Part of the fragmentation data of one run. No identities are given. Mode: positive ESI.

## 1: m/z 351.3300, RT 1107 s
(109.1180,0.100) (123.1292,0.059) (149.0777,0.042) (205.2631,0.028) (209.2379,0.033) (295.2838,0.050) (305.3661,0.033) (333.4138,1.000) (334.2984,0.041) (351.3328,0.070)

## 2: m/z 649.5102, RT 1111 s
(433.5089,0.126) (515.6080,0.193) (519.5842,0.156) (536.6658,0.137) (537.5950,0.812) (545.6736,0.253) (546.6448,0.187) (601.7088,0.134) (631.7234,1.000) (632.6684,0.531)

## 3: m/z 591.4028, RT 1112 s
(478.4784,0.178) (515.5685,0.024) (531.7100,0.040) (533.4636,1.000) (534.4548,0.021) (573.5253,0.137) (574.5862,0.193) (582.8961,0.040)

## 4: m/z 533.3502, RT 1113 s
(393.4713,0.082) (421.5037,0.105) (441.4662,0.204) (457.5055,0.084) (473.4481,0.234) (475.4837,0.288) (477.5102,0.171) (514.5645,0.183) (515.5247,1.000) (516.4591,0.208)

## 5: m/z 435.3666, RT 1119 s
(138.1277,0.013) (140.1067,0.015) (169.1195,0.038) (267.0416,0.010) (281.2445,0.113) (323.1050,0.037) (323.2425,0.408) (363.3227,0.017) (379.1664,0.036) (435.3679,1.000)

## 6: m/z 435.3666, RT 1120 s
(281.3534,0.057) (323.3259,1.000) (323.9347,0.070) (379.2442,0.221) (417.4449,0.099)

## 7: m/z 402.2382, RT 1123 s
(318.3348,1.000) (339.3987,0.167) (343.4089,0.090) (346.4091,0.174) (357.3723,0.114) (365.4322,0.107) (366.4483,0.134) (383.4615,0.619) (384.4415,0.785) (385.3786,0.306)

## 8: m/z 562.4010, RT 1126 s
(433.1645,0.161) (450.5457,1.000) (499.4777,0.114) (504.5876,0.115) (517.5427,0.147) (532.7366,0.117) (543.7463,0.184) (544.6304,0.913) (545.5863,0.475) (553.4418,0.203)

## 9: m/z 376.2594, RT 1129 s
(149.1769,0.143) (254.3074,0.120) (293.3427,1.000) (302.3458,0.550) (303.2796,0.101) (317.3312,0.094) (320.3805,0.303) (357.4364,0.686) (359.4334,0.435) (360.2375,0.130)

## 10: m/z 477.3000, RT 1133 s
(364.3547,0.058) (365.3631,0.100) (420.4317,0.445) (421.4017,1.000) (422.1530,0.061) (458.5464,0.022) (459.5472,0.125)

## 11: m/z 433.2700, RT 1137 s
(113.0583,0.065) (169.1475,0.872) (266.0709,0.115) (311.3391,0.051) (321.1784,0.131) (349.3785,0.054) (375.4149,0.061) (377.3586,0.148) (415.4597,1.000) (416.4679,0.144)

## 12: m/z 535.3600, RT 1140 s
(395.4595,0.085) (422.5080,0.136) (423.4991,0.195) (475.4127,1.000) (476.4114,0.220) (477.5519,0.150) (479.3922,0.090) (516.6191,0.111) (517.5333,0.402) (518.5504,0.095)

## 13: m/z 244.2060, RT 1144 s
(132.0999,0.301) (167.8080,0.244) (169.0278,0.208) (173.0154,0.230) (197.2514,0.227) (201.2446,0.495) (202.2454,1.000) (217.2439,0.490) (228.2018,0.600) (237.0924,0.228)

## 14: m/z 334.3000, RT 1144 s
(83.0867,0.151) (99.1324,0.030) (113.0960,0.375) (122.8952,0.037) (131.1107,1.000) (149.1705,0.041) (193.2458,0.030) (212.2187,0.100) (296.3132,0.027) (316.3834,0.302)

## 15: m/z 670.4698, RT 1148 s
(195.1140,0.782) (196.1955,1.000) (530.6187,0.151) (557.6628,0.325) (558.5609,0.547) (610.8007,0.237) (612.6962,0.190) (635.6196,0.215) (652.4538,0.909) (653.5321,0.698)

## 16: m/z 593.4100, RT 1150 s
(480.5067,0.211) (481.5580,0.155) (533.5226,0.126) (534.6235,0.224) (535.5822,1.000) (537.4950,0.065) (575.6034,0.305) (576.5917,0.091) (582.2927,0.090) (584.7573,0.125)

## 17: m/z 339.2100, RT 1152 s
(109.1491,0.029) (113.0986,0.037) (127.0397,0.028) (217.2182,0.054) (255.2126,0.029) (269.2621,0.119) (279.3193,0.049) (281.3115,0.055) (283.2705,0.120) (321.4006,1.000)

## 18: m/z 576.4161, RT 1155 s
(391.4388,0.206) (436.4668,0.306) (463.5197,0.403) (464.4544,1.000) (475.4590,0.110) (477.4454,0.172) (548.6199,0.475) (557.5569,0.147) (558.5862,0.642) (559.5257,0.403)

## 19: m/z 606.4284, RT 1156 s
(409.2477,0.214) (465.5538,0.283) (467.5667,0.177) (478.6698,0.191) (493.5595,0.763) (494.5831,1.000) (548.5729,0.148) (587.7663,0.152) (588.6982,0.807) (589.5912,0.818)

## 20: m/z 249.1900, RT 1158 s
(109.1139,0.201) (123.1645,0.201) (132.1508,0.395) (135.1591,0.115) (137.1228,0.110) (151.1207,0.154) (161.2120,0.106) (165.1837,0.352) (193.2181,0.259) (231.2787,1.000)

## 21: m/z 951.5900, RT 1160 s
(251.0469,0.052) (307.1087,0.248) (308.1129,0.174) (309.1147,0.052) (363.1718,0.907) (364.1751,1.000) (365.1776,0.329) (419.2339,0.215) (420.2374,0.288) (421.2410,0.130)

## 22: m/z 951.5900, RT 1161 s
(307.1787,0.127) (363.2665,0.475) (364.2627,0.530) (365.2607,0.191) (419.3449,0.450) (420.3519,0.461) (421.3588,0.232) (475.4179,0.618) (476.4477,1.000) (477.4314,0.562)

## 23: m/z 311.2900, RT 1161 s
(95.1222,0.986) (125.1461,0.545) (127.1387,0.604) (137.9282,0.124) (143.0055,0.106) (149.1606,0.586) (153.1021,0.240) (163.1899,0.307) (179.2302,1.000) (294.1074,0.246)

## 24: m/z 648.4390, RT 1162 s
(103.0389,0.198) (133.0856,0.041) (140.1430,0.049) (184.0731,1.000) (291.2318,0.045) (490.3838,0.057) (492.3988,0.055) (493.4002,0.031) (535.4045,0.080) (536.3900,0.046)

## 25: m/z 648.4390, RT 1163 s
(184.0992,0.333) (490.4994,0.200) (493.4805,0.208) (534.6564,0.189) (535.5530,1.000) (536.5839,0.674) (588.4469,0.297) (590.6512,0.147) (630.6696,0.620) (631.6415,0.565)

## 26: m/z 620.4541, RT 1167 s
(505.6881,0.113) (508.5007,0.507) (522.6505,0.172) (535.4505,0.425) (560.5376,0.229) (562.5687,0.217) (565.4723,0.178) (575.6411,0.243) (602.6039,1.000) (603.5126,0.323)

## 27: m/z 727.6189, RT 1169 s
(476.5397,0.184) (573.7272,0.042) (588.7122,1.000) (589.8611,0.028) (615.0755,0.033) (615.7361,0.540) (709.8363,0.057) (710.7272,0.070)

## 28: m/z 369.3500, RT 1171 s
(149.1569,0.040) (156.2037,0.036) (231.2047,0.037) (247.2035,0.126) (281.3372,0.062) (295.3646,0.047) (309.3805,0.414) (313.3262,0.172) (351.4035,1.000) (352.3846,0.242)

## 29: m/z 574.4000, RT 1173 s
(100.1121,1.000) (140.1433,0.022) (184.0732,0.103) (574.3931,0.092)

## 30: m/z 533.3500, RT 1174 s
(268.3356,0.139) (300.8365,0.207) (322.8957,0.167) (470.8260,0.169) (475.7336,0.227) (477.4430,0.733) (491.1187,0.214) (515.6663,1.000) (516.8218,0.388) (524.6776,0.156)

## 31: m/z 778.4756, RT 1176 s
(97.0648,0.042) (115.0753,1.000) (117.0366,0.023) (189.0939,0.038)

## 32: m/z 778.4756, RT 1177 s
(157.0748,0.807) (229.1853,0.255) (271.0530,1.000) (385.2529,0.124) (499.2284,0.105) (665.6908,0.376) (666.6873,0.139) (687.6948,0.111) (729.5190,0.915) (760.7935,0.237)

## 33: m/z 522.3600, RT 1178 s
(184.1241,0.753) (184.8726,0.057) (420.4148,0.080) (421.4967,0.123) (422.4082,0.043) (475.4190,0.042) (476.5464,0.352) (477.5318,1.000) (504.5581,0.867) (505.5206,0.061)

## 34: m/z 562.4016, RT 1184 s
(418.4613,0.156) (419.4906,0.179) (475.4948,0.305) (503.5595,0.144) (506.7817,0.146) (527.5928,0.177) (543.6411,0.235) (544.6000,1.000) (545.5886,0.641) (553.6274,0.146)

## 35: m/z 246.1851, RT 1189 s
(135.1234,0.215) (136.1216,0.250) (143.1196,0.196) (149.1873,0.323) (174.0952,0.215) (175.2281,0.259) (190.0029,0.601) (228.2757,1.000) (229.2762,0.821) (231.1036,0.170)

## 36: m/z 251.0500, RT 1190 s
(113.0870,0.508) (115.1269,0.235) (137.1407,0.551) (138.0502,0.549) (190.2160,0.343) (195.2354,1.000) (215.2493,0.237) (223.2668,0.308)

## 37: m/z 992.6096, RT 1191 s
(104.1071,0.788) (105.1104,0.081) (184.0733,1.000) (185.0772,0.113) (258.1096,0.020) (363.1534,0.022) (478.3309,0.109) (479.3316,0.110) (496.3399,0.639) (497.3431,0.650)

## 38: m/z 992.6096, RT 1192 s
(478.4270,0.127) (479.5181,0.179) (496.5004,1.000) (497.5545,0.917) (510.6061,0.068) (511.5777,0.070) (518.5188,0.112) (599.7100,0.293) (600.6360,0.392) (974.8746,0.050)

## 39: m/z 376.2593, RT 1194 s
(124.0811,0.044) (292.3629,0.085) (293.3019,0.466) (294.2959,0.046) (303.3338,0.118) (319.3444,0.052) (334.3616,0.051) (341.4226,0.094) (358.4447,1.000) (359.3415,0.200)

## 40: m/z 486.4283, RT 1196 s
(347.4059,0.198) (373.4369,0.099) (374.4320,1.000) (423.4691,0.281) (426.4644,0.099) (428.4671,0.072) (430.3399,0.118) (441.4375,0.270) (468.5439,0.436) (469.5094,0.339)

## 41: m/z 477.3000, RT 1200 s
(102.1275,0.077) (149.0594,0.047) (209.1499,0.114) (235.1668,0.055) (321.2761,0.187) (322.2787,0.091) (363.2747,0.043) (364.2811,1.000) (365.2847,0.225) (421.1779,0.146)

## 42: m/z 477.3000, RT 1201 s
(321.3665,0.051) (363.3756,0.044) (364.3995,0.379) (365.3516,0.160) (377.7314,0.028) (419.4437,0.128) (420.3926,0.495) (421.3590,1.000) (459.5053,0.181) (460.4478,0.030)

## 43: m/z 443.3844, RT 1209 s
(300.3623,0.067) (321.3659,0.084) (355.4221,0.058) (369.4528,0.070) (386.6901,0.053) (399.4818,0.086) (401.4471,0.072) (407.4760,0.073) (415.2402,0.053) (425.5117,1.000)

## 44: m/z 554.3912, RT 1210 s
(104.1070,0.785) (124.9998,0.358) (131.0701,0.054) (181.0258,0.177) (184.0732,1.000) (199.0368,0.021) (240.0996,0.028) (255.0629,0.036) (296.1254,0.028) (314.1364,0.215)

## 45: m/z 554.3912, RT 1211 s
(255.2120,0.342) (314.2554,0.735) (491.5351,0.379) (495.4841,0.363) (496.4987,0.906) (509.4734,0.357) (511.4207,0.381) (535.6004,0.228) (536.5992,0.734) (537.5259,1.000)

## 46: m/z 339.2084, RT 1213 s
(123.1246,0.026) (209.2534,0.024) (263.2449,0.035) (279.3398,0.070) (281.3112,0.039) (283.2652,0.103) (291.3315,0.025) (297.3683,0.044) (303.3512,0.098) (321.3504,1.000)

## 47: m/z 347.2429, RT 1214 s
(193.2127,0.043) (207.1300,0.059) (225.2304,0.059) (235.2342,0.310) (235.8714,0.035) (263.3287,0.032) (291.2307,1.000) (291.9453,0.087) (329.4033,0.497) (330.3745,0.045)

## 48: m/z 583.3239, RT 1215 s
(341.4196,0.334) (421.2060,0.025) (522.6085,0.021) (523.5323,0.026) (527.5933,0.028) (538.5490,0.026) (564.7393,0.125) (565.5083,1.000) (566.6142,0.028)

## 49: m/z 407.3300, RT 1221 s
(133.0732,0.265) (177.1823,0.119) (239.2337,0.497) (257.3210,0.308) (285.3122,0.169) (301.3292,0.235) (335.3429,0.347) (347.4308,0.237) (389.4480,1.000) (390.4299,0.130)

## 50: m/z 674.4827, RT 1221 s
(184.0734,0.020) (408.2345,0.026) (515.3577,0.023) (520.3599,0.133) (561.4676,0.026) (562.3576,0.239) (614.5353,0.039) (615.5374,0.028) (627.4833,0.106) (674.4832,1.000)

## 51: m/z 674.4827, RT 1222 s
(520.5018,0.145) (561.6290,0.253) (562.5309,1.000) (563.3961,0.028) (614.6960,0.098) (615.7172,0.046) (618.3416,0.033) (627.6742,0.170) (656.6923,0.040) (657.7148,0.041)

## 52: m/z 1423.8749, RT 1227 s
(750.7787,0.975) (901.4290,0.387) (932.2036,0.775) (1025.8922,0.426) (1116.4988,0.516) (1179.0547,0.477) (1312.3372,0.601) (1326.4952,0.549) (1380.0896,1.000) (1407.2473,0.716)

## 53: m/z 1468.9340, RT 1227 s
(932.7410,0.064) (936.9822,0.097) (993.9998,0.403) (994.9110,1.000) (1012.5819,0.091) (1133.6656,0.071) (1292.0211,0.062) (1397.6063,0.065) (1412.3402,0.118) (1413.1599,0.081)

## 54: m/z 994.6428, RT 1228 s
(498.3264,0.084) (519.4985,1.000) (520.4139,0.848) (521.1479,0.068) (631.8860,0.045) (882.9720,0.041) (913.7604,0.038) (938.7430,0.036) (950.7072,0.032) (976.8483,0.143)

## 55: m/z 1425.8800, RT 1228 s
(632.8590,0.303) (782.5634,0.425) (951.6411,1.000) (1129.6447,0.631) (1190.2563,0.404) (1199.4617,0.605) (1271.4136,0.874) (1333.9926,0.291) (1370.3387,0.554) (1392.0044,0.329)

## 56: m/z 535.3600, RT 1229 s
(422.4897,0.102) (423.4553,0.035) (448.5457,0.037) (475.4452,1.000) (476.4748,0.096) (479.3144,0.060) (493.2126,0.061) (499.5572,0.034) (517.5551,0.224) (518.6211,0.031)

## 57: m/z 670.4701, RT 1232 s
(195.2347,1.000) (367.4239,0.297) (468.5370,0.119) (569.6456,0.185) (612.6824,0.123) (625.6816,0.333) (635.6692,0.129) (651.8807,0.130) (652.6722,0.623) (653.5610,0.200)

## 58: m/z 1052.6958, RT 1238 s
(519.5562,0.405) (750.8022,0.315) (791.1805,0.252) (812.4452,0.330) (851.3735,0.312) (897.4979,0.290) (912.7048,0.244) (943.6581,0.410) (989.6409,0.340) (1034.9810,1.000)

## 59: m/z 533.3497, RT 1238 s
(123.1197,0.106) (255.2318,0.173) (270.2554,0.112) (339.7187,0.118) (365.1151,0.244) (379.3195,0.184) (380.4451,0.100) (421.1771,1.000) (421.3161,0.373) (477.2365,0.233)

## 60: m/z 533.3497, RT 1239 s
(392.4702,0.099) (420.4880,0.065) (421.4117,0.300) (472.3787,0.041) (473.7383,0.043) (475.5427,0.040) (477.3589,1.000) (487.5330,0.049) (501.6601,0.053) (515.5983,0.187)

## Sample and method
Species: Homo sapiens
Instrument: LTQ Orbitrap Velos
Study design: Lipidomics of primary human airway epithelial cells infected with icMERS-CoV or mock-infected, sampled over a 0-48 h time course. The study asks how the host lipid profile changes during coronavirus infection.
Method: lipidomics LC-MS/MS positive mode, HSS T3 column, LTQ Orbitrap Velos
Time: 0 h
Material: primary human airway epithelial cells
Treatment: icMERS-CoV infection
Title: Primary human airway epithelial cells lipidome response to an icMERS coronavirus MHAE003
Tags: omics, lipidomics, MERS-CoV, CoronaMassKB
